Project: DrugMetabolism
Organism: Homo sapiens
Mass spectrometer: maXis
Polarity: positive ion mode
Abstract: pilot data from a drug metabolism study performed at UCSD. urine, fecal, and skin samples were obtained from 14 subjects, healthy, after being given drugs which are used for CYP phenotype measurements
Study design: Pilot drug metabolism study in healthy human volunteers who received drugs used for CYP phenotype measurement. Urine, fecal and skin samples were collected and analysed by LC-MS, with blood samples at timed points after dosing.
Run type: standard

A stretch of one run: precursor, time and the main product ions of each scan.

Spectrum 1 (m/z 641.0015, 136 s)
strong (>30%): 602.020
medium (5-30%): 185.021 294.342 396.845 440.882 496.276 501.933 520.917 523.057 536.969 537.786 540.014 584.858 631.012

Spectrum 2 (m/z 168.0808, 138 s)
strong (>30%): 168.083
medium (5-30%): 125.981 141.088 153.057 162.001 165.033
weak (<5%): 139.015 140.079 143.990

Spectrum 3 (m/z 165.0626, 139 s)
strong (>30%): 165.063
medium (5-30%): 104.004 105.019 109.028 121.026 133.036 139.981 140.998 145.933 150.041 151.045 162.012
weak (<5%): 149.034

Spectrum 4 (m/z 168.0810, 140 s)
strong (>30%): 168.082
medium (5-30%): 84.953 102.969 141.047 153.057
weak (<5%): 104.969 134.010 138.065 143.993 162.002 162.996

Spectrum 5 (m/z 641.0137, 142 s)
strong (>30%): 80.943 602.015
medium (5-30%): 280.020 334.940 385.943 387.984 459.804 531.845 540.001 557.942 562.660 584.964 603.029 622.054

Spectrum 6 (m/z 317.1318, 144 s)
strong (>30%): 140.067 149.057 168.064 273.145 299.123 317.131
medium (5-30%): 105.028 122.059 141.069 150.061 169.063 274.144 300.123 301.146

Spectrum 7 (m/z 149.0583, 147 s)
strong (>30%): 149.056
medium (5-30%): 107.031 112.998
weak (<5%): 106.032

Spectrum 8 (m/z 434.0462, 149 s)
strong (>30%): 354.089
medium (5-30%): 166.999 197.056 202.009 205.896 231.064 267.091 303.008 329.849 347.866 355.093 356.089 371.192 383.433

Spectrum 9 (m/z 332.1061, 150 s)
strong (>30%): 149.055 314.098 332.109
medium (5-30%): 117.933 136.086 150.061 164.061 166.032 180.031 181.017 214.918 229.027 314.052 315.100

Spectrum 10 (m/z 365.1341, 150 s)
strong (>30%): 365.136
medium (5-30%): 243.101 251.086 270.843 275.208 275.897 283.909 295.106 300.931 301.929 351.883
weak (<5%): 281.047 343.973

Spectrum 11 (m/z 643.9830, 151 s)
strong (>30%): 602.030 641.001
medium (5-30%): 179.000 197.900 298.985 315.124 455.987 484.852 533.861 540.781 603.042 622.017 641.310 641.512

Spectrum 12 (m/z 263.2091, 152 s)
strong (>30%): 261.204 263.209
medium (5-30%): 133.062 158.065 199.109 200.116 202.130
weak (<5%): 129.082 146.062 157.057 160.088 186.098 201.128 261.152

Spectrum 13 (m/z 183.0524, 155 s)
strong (>30%): 183.051
medium (5-30%): 113.958 115.980 123.073 140.018 140.035 141.950 159.967 168.030 169.029 179.982
weak (<5%): 96.059 143.000 155.025

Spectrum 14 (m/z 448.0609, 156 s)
strong (>30%): 344.109 368.103 448.064
medium (5-30%): 202.015 270.130 296.082 310.132 336.073 345.110 366.089 369.075 369.109 374.981 399.850

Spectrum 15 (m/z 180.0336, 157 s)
strong (>30%): 180.033
medium (5-30%): 165.008
weak (<5%): 95.079 137.013 140.937 157.970 165.967 166.056 170.982 172.950 173.029

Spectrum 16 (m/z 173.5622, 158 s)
strong (>30%): 152.067 165.010 167.092
medium (5-30%): 121.084 136.072 153.075 167.009
weak (<5%): 124.069 129.035 137.012 150.056 154.075 154.197 168.062

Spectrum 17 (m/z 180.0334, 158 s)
strong (>30%): 180.031
medium (5-30%): 84.956 159.966 165.004 174.978 174.999 175.977

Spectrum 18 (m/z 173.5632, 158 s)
strong (>30%): 152.067 165.009 167.093
medium (5-30%): 121.084 122.017 136.072 150.015 154.051
weak (<5%): 120.075 137.084 146.998 149.022 149.939 153.062

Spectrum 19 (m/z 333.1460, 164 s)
strong (>30%): 333.146
medium (5-30%): 150.088 152.087 182.062 300.170 331.131
weak (<5%): 120.077 149.058 151.097 168.096 183.062 184.057 299.155 301.174

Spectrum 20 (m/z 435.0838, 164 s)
strong (>30%): 331.129 355.125 435.087
medium (5-30%): 283.127 298.148 332.130 333.132 353.113 354.123 356.133 357.122 416.466
weak (<5%): 268.969 292.965

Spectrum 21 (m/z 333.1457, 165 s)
strong (>30%): 333.146
medium (5-30%): 149.058 152.086 182.063 183.065 331.130
weak (<5%): 120.078 150.061 150.087 151.095 250.940 283.136 300.165 301.169

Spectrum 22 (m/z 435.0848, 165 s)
strong (>30%): 331.132 355.131 435.084
medium (5-30%): 103.071 207.061 318.995 332.135 338.112 353.136 356.135 358.670 389.373 392.480 433.482

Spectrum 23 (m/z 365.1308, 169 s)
strong (>30%): 152.081 168.101 191.175 214.049 243.012 299.715
medium (5-30%): 167.093 185.929 197.045 243.105 307.235 322.969 323.018 334.100

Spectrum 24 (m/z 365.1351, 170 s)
strong (>30%): 150.088 152.086 168.099 365.137
medium (5-30%): 120.078 151.092 166.080 167.092 168.037 182.045 184.094 198.039 214.050 243.106

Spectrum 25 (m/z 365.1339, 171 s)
strong (>30%): 168.099 365.137
medium (5-30%): 150.088 152.086 153.089 167.091 168.049 184.094 200.066 214.054 225.958
weak (<5%): 244.922 285.156 330.268

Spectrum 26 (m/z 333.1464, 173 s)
strong (>30%): 333.146
medium (5-30%): 150.089 152.087 182.062 300.165
weak (<5%): 120.078 136.072 149.057 151.094 166.028 168.100 183.065 184.062 301.170

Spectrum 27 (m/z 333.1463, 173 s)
strong (>30%): 333.146
medium (5-30%): 150.089 152.087 182.061 300.164
weak (<5%): 120.078 149.057 151.096 166.029 168.101 183.065 184.059 299.159 331.130

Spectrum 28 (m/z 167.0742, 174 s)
strong (>30%): 136.072 151.096
medium (5-30%): 84.954 122.093 137.077 152.095
weak (<5%): 121.082 123.094 125.985 142.036 143.983 150.090 153.096 162.007

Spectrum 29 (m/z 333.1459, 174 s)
strong (>30%): 333.147
medium (5-30%): 150.088 152.086 182.062
weak (<5%): 120.071 149.057 151.094 168.098 169.100 183.068 184.058 299.160 300.167 331.126

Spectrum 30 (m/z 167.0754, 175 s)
strong (>30%): 136.074 151.098
medium (5-30%): 84.951 121.085 122.090 140.032 150.088 161.925 167.072
weak (<5%): 86.013 125.988 131.986 143.996 144.942

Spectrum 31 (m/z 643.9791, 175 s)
strong (>30%): 248.942 299.971 309.957 312.856 331.133 440.925 455.985 468.904 471.804 517.890 526.321 537.253 602.024 641.003

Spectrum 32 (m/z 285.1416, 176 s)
strong (>30%): 285.146
medium (5-30%): 252.146 270.133 276.936 280.945
weak (<5%): 99.983 156.889 219.014 243.118 255.129 262.873 269.109

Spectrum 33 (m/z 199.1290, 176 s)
strong (>30%): 199.130
medium (5-30%): 86.054 95.081 135.942 138.031 138.064 139.947 153.069 153.952 163.147 166.072 176.982 177.953 179.993

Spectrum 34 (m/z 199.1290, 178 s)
strong (>30%): 199.128
medium (5-30%): 166.977 176.010
weak (<5%): 91.050 139.071 151.976 156.959 163.026 177.951 177.978 178.966 179.000 180.081 189.038

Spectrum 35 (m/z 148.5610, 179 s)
strong (>30%): 105.030 135.063

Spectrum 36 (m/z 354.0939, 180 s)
strong (>30%): 280.107 281.118 298.115 299.126 313.097 313.138
medium (5-30%): 205.065 252.118 255.071 279.098 297.132 300.126 345.092 346.090

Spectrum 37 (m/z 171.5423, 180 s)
strong (>30%): 106.015 145.051 154.052 163.037 164.040
medium (5-30%): 97.049 109.099 111.077 149.025 150.015 167.047

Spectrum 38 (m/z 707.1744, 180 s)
strong (>30%): 644.009
medium (5-30%): 198.055 298.121 299.122 344.110 345.113 346.112 378.097 379.097 645.007 707.179
weak (<5%): 167.095 330.078 366.053

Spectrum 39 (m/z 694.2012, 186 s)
strong (>30%): 182.063 300.163 331.129 332.135
medium (5-30%): 183.057 285.145 299.153 330.093 364.110 365.124 366.113 366.153 367.125 694.203

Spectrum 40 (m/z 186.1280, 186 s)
strong (>30%): 163.112
medium (5-30%): 75.020 113.009 127.094 128.097 162.105 162.999 164.114 165.111 181.011 181.107 181.128 181.946 186.127

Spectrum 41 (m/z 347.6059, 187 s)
strong (>30%): 271.127 286.149 298.118 313.144
medium (5-30%): 200.029 280.110 281.117 285.137 287.153 299.126 312.135 314.144 318.135 345.109

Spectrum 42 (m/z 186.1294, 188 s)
strong (>30%): 163.113 186.131
medium (5-30%): 75.020 95.013 127.088 143.949 146.106 163.023 163.936 164.058 164.116 179.982 181.121 182.128

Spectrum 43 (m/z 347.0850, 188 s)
strong (>30%): 281.120 286.152 299.125 329.080
medium (5-30%): 193.127 216.011 252.118 280.106 287.151 288.154 298.068 298.118 313.152 345.080

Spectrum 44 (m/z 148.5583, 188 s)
strong (>30%): 105.029 117.023

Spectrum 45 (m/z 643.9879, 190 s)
strong (>30%): 334.781 513.355 523.940 563.013 565.978 582.902 602.016 615.204 619.533 640.999
medium (5-30%): 337.102 378.871 606.976 631.036

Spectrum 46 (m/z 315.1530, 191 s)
strong (>30%): 149.056 315.151
medium (5-30%): 150.060 194.966 213.004 266.906 284.139 285.138 286.158
weak (<5%): 208.970 267.099 269.039 274.036 292.012

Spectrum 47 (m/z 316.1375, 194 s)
strong (>30%): 149.058
medium (5-30%): 105.029 150.058 286.147 288.075 304.104
weak (<5%): 136.073 150.030 225.103 272.126 274.055 278.182 281.143 283.916

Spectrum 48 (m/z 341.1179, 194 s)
strong (>30%): 285.147 286.151 299.154 300.170 339.111
medium (5-30%): 152.088 163.079 271.129 284.135 287.149 301.167 318.124 331.125 332.139

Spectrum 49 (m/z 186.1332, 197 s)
strong (>30%): 163.113 181.123
medium (5-30%): 75.023 77.000 84.956 89.035 93.029 127.091 128.093 143.998 145.100 181.012 181.950
weak (<5%): 163.933

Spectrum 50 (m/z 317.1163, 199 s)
strong (>30%): 149.057 317.116
medium (5-30%): 105.029 150.057 162.071 202.106 233.010 233.076 263.993 271.125 284.134 292.995 294.949
weak (<5%): 182.995

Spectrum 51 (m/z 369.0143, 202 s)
strong (>30%): 135.004 172.988 202.991 223.099 228.911 277.023 308.991 315.012 318.003 318.988 329.002 344.106 344.966 349.000

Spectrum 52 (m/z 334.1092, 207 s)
strong (>30%): 149.056 286.155
medium (5-30%): 155.006 169.016 201.041 243.133 258.966 269.148 271.075 285.152 288.159 290.934 332.124 334.108

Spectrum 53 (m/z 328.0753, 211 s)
strong (>30%): 310.062
medium (5-30%): 139.110 169.124 175.012 206.977 225.023 243.046 256.051 281.930 283.058 295.044 301.887 311.067 312.063

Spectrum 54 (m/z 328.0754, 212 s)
strong (>30%): 310.064
medium (5-30%): 267.050 311.069 328.074
weak (<5%): 98.976 131.117 171.104 220.958 262.057 271.046 275.117 275.852 299.051 312.067

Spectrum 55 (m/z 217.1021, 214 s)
strong (>30%): 217.103
medium (5-30%): 105.026 144.979 158.153 186.048 189.059 195.052 200.125
weak (<5%): 98.981 154.963 183.002 196.998 201.960 215.016

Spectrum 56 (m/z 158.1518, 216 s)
strong (>30%): 158.152
medium (5-30%): 74.922 102.079 125.001 128.953 152.996

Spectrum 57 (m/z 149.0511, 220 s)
strong (>30%): 131.920

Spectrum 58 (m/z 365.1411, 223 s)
strong (>30%): 365.137
medium (5-30%): 124.010 149.003 193.034 234.923 245.896 246.965 252.962 255.962 263.050 275.961 322.375 327.029 333.897

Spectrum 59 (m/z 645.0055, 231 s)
strong (>30%): 645.011
medium (5-30%): 165.008 177.997 182.987 228.105 278.884 402.847 430.078 471.878 473.868 476.896 495.051 602.119 643.267

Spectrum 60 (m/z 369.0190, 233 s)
strong (>30%): 237.118 301.026 319.702 321.126 324.322 327.998 329.001 331.076 348.972 349.007 349.032 351.746 357.755 358.003
